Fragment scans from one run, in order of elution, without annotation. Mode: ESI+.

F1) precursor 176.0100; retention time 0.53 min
95.009  100
116.005  50
86.000  35
146.010  33
86.994  33
95.999  33
104.014  32
125.010  14
105.005  12
147.003  12

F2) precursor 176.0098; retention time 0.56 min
95.009  100
104.014  59
96.004  33
86.003  29
116.005  25
77.988  14
125.006  13
76.997  10
86.994  9
110.987  8

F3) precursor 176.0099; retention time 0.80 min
95.009  100
104.014  36
94.986  21
146.005  19
76.998  18
116.005  17
86.001  17
125.010  17
95.999  14
86.982  9

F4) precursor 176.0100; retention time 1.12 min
104.015  100
116.006  76
95.009  42
77.987  40
86.006  24
125.009  23
90.899  14
95.997  13
107.001  13
102.954  13

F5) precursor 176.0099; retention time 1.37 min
95.009  100
116.005  74
104.015  49
86.005  45
106.998  25
96.010  17
95.039  16
116.052  13
137.003  12
118.000  10

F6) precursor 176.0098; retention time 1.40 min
95.008  100
104.015  56
76.998  15
137.010  10
116.003  10
96.000  9
86.002  9
98.126  8
70.940  7

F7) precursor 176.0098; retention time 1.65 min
95.010  100
116.006  41
104.014  33
86.003  29
76.998  17
95.998  12
125.011  10
103.986  9
79.018  8
113.022  8

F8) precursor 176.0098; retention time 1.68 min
95.010  100
116.008  35
86.991  33
86.003  25
104.016  24
133.050  7
109.024  6
95.998  6
77.989  6
105.014  6

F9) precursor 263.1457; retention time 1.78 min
79.021  100
185.130  63
86.098  29
140.108  13
157.135  12
141.107  10
120.084  7
150.046  6
114.092  5
186.136  5

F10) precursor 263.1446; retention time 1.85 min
79.020  100
185.130  28
72.044  12
112.113  7
157.140  6
73.075  5
132.053  5
114.055  4
95.049  4
86.093  4

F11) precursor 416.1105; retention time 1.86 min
318.087  100
416.114  79
232.062  73
247.083  46
204.068  30
248.089  19
319.090  19
95.049  15
304.067  12
233.064  10

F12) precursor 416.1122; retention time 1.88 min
318.087  100
232.061  72
416.113  70
247.084  38
204.064  31
248.087  10
130.997  10
319.091  9
133.067  9
288.042  9

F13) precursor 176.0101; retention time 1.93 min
95.008  100
104.014  40
116.005  27
86.004  25
95.998  21
86.995  20
107.003  19
125.013  17
79.021  9
117.999  7

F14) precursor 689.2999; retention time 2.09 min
609.344  100
591.331  87
592.332  29
610.347  29
120.081  26
263.184  26
122.096  25
280.215  22
114.102  11
281.194  10

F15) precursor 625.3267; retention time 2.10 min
112.111  100
625.326  26
114.125  20
510.257  12
113.115  9
511.267  8
150.089  5
561.666  3
106.108  3
512.250  3

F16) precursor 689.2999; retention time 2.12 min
609.341  100
591.331  75
263.187  39
120.080  35
280.212  30
610.344  19
592.336  19
122.096  17
281.199  10
238.190  7

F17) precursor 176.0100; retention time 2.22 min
95.009  100
104.014  41
116.005  22
77.988  9
95.999  9
86.992  8
74.972  7
86.003  7
136.947  5
76.998  5

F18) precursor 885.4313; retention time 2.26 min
201.099  100
885.429  48
175.118  21
821.438  8
202.097  7
130.096  6
112.087  4
176.115  4
289.026  4
233.125  4

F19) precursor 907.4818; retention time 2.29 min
473.219  100
491.227  86
292.107  48
391.176  23
264.112  22
210.065  20
474.221  18
492.232  17
310.116  14
690.354  11

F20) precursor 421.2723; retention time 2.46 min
228.196  100
421.271  19
210.186  18
229.199  6
72.080  3
211.182  3
119.074  2

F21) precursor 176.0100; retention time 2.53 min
95.010  100
116.006  44
125.011  25
86.005  23
107.004  13
96.000  13
104.013  12
86.987  8
76.999  7
108.013  7

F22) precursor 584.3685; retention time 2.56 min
277.216  100
145.049  43
295.223  40
285.175  29
171.105  27
163.062  27
151.111  26
125.097  24
255.110  21
81.066  19

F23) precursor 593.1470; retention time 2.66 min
297.076  100
223.076  34
251.069  14
298.081  14
224.078  7
279.065  7
147.045  4
233.059  3
175.036  3
121.026  3

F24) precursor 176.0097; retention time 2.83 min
95.009  100
104.014  45
116.006  43
86.002  40
125.012  29
98.983  14
96.000  9
116.110  9
97.992  9
146.009  7

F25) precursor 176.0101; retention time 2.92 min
95.010  100
104.014  50
86.000  32
116.004  16
125.012  15
86.993  14
146.007  13
96.002  13
94.963  8
77.986  8

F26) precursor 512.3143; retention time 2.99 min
312.139  100
380.200  79
172.077  59
240.140  59
338.192  32
308.200  27
313.139  27
368.198  26
422.242  24
210.093  20

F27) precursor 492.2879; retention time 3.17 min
492.290  100
376.226  64
404.216  16
431.268  15
330.183  14
172.114  14
368.224  13
457.249  11
169.061  9
429.274  8

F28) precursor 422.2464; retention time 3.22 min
226.123  100
198.128  67
294.184  44
170.062  41
354.183  35
227.125  18
336.166  14
79.021  11
184.073  11
235.062  8

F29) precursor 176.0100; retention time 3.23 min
95.009  100
86.004  47
116.008  38
104.013  27
95.998  15
125.010  14
146.010  13
86.993  12
96.999  6
85.872  6

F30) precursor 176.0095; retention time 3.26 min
95.009  100
116.005  62
104.012  55
86.002  32
95.998  16
146.007  14
118.994  7
74.976  7
129.008  7
155.014  6

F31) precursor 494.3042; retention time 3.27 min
226.123  100
298.118  55
408.231  53
224.111  53
128.058  49
438.258  48
212.110  42
294.193  38
458.282  38
280.168  36

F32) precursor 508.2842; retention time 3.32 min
436.225  100
394.215  96
144.080  85
244.170  83
490.387  68
99.058  55
169.061  51
127.048  48
508.281  41
338.148  36

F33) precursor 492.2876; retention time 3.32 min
438.243  100
420.232  35
439.247  21
265.181  20
297.176  15
278.154  15
250.159  14
222.093  9
194.095  9
195.104  7

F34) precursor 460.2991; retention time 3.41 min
264.176  100
196.112  74
208.111  59
197.117  17
392.235  17
249.150  17
332.246  17
324.175  15
265.179  14
234.132  12

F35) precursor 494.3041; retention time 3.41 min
280.171  100
212.108  70
298.183  64
224.108  55
408.225  50
476.291  43
196.109  40
336.175  35
128.058  33
352.156  32

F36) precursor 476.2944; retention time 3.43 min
280.171  100
350.246  72
392.198  54
348.234  50
224.109  43
262.160  41
448.300  40
222.125  37
212.108  37
194.098  35

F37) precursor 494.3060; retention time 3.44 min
264.176  100
370.179  88
280.168  81
438.242  76
298.184  64
226.122  58
196.114  46
128.058  43
336.177  42
408.231  41

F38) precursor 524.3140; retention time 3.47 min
128.060  100
256.134  80
296.167  76
240.102  65
424.225  63
384.196  44
406.208  42
452.254  37
228.102  36
238.123  34

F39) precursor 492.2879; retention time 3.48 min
352.167  100
420.232  46
296.163  35
197.122  24
284.105  22
368.162  20
240.104  19
492.285  19
297.173  17
280.172  17

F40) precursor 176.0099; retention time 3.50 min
95.009  100
104.014  45
116.005  40
86.004  29
125.012  25
86.992  16
146.008  14
76.998  11
107.000  8
96.000  7

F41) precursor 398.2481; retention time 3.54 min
174.128  100
71.057  23
175.129  20
127.049  20
169.061  16
99.055  12
282.189  11
226.106  10
128.057  10
159.102  10

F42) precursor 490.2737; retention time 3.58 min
490.274  100
374.213  58
402.214  25
330.187  19
429.251  19
375.214  15
401.224  10
364.231  10
348.199  8
331.185  8

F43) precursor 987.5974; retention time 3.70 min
494.304  100
174.128  30
495.308  24
169.061  16
230.191  15
398.245  14
342.183  10
476.295  10
326.250  6
127.051  5

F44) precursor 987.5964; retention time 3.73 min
494.305  100
174.128  40
169.061  27
495.308  24
230.191  20
398.249  13
342.186  10
478.305  9
476.290  8
127.051  7

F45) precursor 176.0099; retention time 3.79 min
95.009  100
116.006  40
85.997  32
104.014  32
96.009  18
146.007  15
86.988  11
116.995  10
73.988  9
125.014  8

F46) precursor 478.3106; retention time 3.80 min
226.123  100
422.244  95
214.123  80
282.191  55
354.187  47
320.238  47
227.123  29
478.310  27
392.244  26
252.173  26

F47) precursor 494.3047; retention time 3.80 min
174.128  100
282.188  86
226.122  82
408.229  60
494.302  56
268.167  50
184.075  47
398.256  44
476.289  37
99.056  36

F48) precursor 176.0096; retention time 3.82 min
95.009  100
104.012  48
125.009  23
86.002  15
116.004  9
96.011  7
76.997  7
97.006  6
95.999  6
86.995  5

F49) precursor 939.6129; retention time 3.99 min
478.308  100
282.185  82
226.123  36
479.310  27
338.186  20
410.246  19
283.188  18
354.182  17
406.250  15
128.057  15

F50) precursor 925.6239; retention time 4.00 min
338.187  100
406.249  87
407.253  81
339.190  63
463.316  45
198.128  40
462.313  39
266.191  32
211.134  22
270.124  20

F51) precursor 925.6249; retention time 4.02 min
338.186  100
406.250  78
407.252  66
339.190  61
198.127  47
266.189  41
463.314  37
211.134  30
462.311  27
270.122  21

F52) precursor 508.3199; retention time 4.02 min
256.133  100
439.246  74
312.196  72
384.191  50
383.185  29
226.122  26
257.136  19
440.251  19
508.318  17
188.070  12

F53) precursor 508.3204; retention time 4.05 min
256.132  100
439.244  49
312.193  44
257.136  29
384.189  29
226.124  23
313.194  18
366.163  14
160.074  11
490.295  11

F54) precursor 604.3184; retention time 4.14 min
213.089  100
283.167  91
265.158  57
604.319  36
245.149  26
536.251  25
335.160  20
195.115  20
266.090  18
208.111  18

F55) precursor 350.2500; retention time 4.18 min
350.247  100
294.186  58
279.161  15
226.122  12
278.156  11
295.190  11
210.092  7
280.169  7
320.201  7
292.175  5

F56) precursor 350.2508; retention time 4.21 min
350.250  100
294.186  89
278.147  27
295.191  27
250.122  16
226.122  15
320.195  14
210.091  13
279.158  11
212.100  10

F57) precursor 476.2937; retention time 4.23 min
476.291  100
350.248  65
420.225  37
226.123  36
280.133  31
282.184  30
294.188  26
279.173  16
293.172  16
360.232  14

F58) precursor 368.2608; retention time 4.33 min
216.140  100
272.203  31
326.251  24
368.264  19
136.083  13
217.138  11
198.129  8
200.112  8
170.090  7
300.195  7

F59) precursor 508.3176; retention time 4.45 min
476.293  100
296.200  37
382.278  34
350.249  31
294.185  27
477.300  18
508.318  18
282.191  14
240.138  11
226.122  11

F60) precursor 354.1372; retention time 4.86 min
354.142  100
189.079  64
188.072  56
149.058  21
91.054  16
196.088  12
147.042  11
190.077  10
320.093  10
159.074  9

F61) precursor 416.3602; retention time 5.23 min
338.342  100
79.022  94
321.321  44
339.348  30
303.312  22
109.102  11
139.114  10
322.317  9
114.091  9
268.262  8

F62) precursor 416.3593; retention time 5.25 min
79.021  100
338.344  66
321.316  16
339.348  14
303.302  11
114.092  8
226.216  7
128.105  5
95.085  4
107.085  4

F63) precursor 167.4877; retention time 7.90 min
101.997  100
108.018  39
101.008  25
100.005  24
120.978  20
102.969  20
138.020  15
79.001  15
109.010  15
124.996  14

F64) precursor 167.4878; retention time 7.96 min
102.000  100
100.001  96
100.994  53
109.009  51
111.004  49
91.000  37
155.021  25
108.017  25
78.010  22
99.014  22

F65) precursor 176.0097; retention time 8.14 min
95.009  100
104.014  53
86.004  42
125.012  31
116.007  17
96.011  13
77.988  7
86.994  6
99.009  6
146.008  6

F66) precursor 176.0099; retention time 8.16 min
95.010  100
104.015  49
116.006  43
125.013  35
86.004  34
146.007  13
86.992  11
95.998  9
100.016  8
78.013  8

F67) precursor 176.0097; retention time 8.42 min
95.009  100
104.014  69
116.006  48
125.009  17
87.999  17
86.005  16
107.001  12
77.990  11
146.007  9
95.995  9

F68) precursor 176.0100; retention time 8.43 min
95.009  100
116.007  46
86.003  30
104.015  30
96.003  19
146.007  16
87.995  5
106.987  5
125.006  5
97.005  5

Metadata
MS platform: Maxis II HD Bruker q-TOF
This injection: run type: standard; material: 3-methyl-6-(2-methylpropyl)piperazine-2,5-dione
Dataset: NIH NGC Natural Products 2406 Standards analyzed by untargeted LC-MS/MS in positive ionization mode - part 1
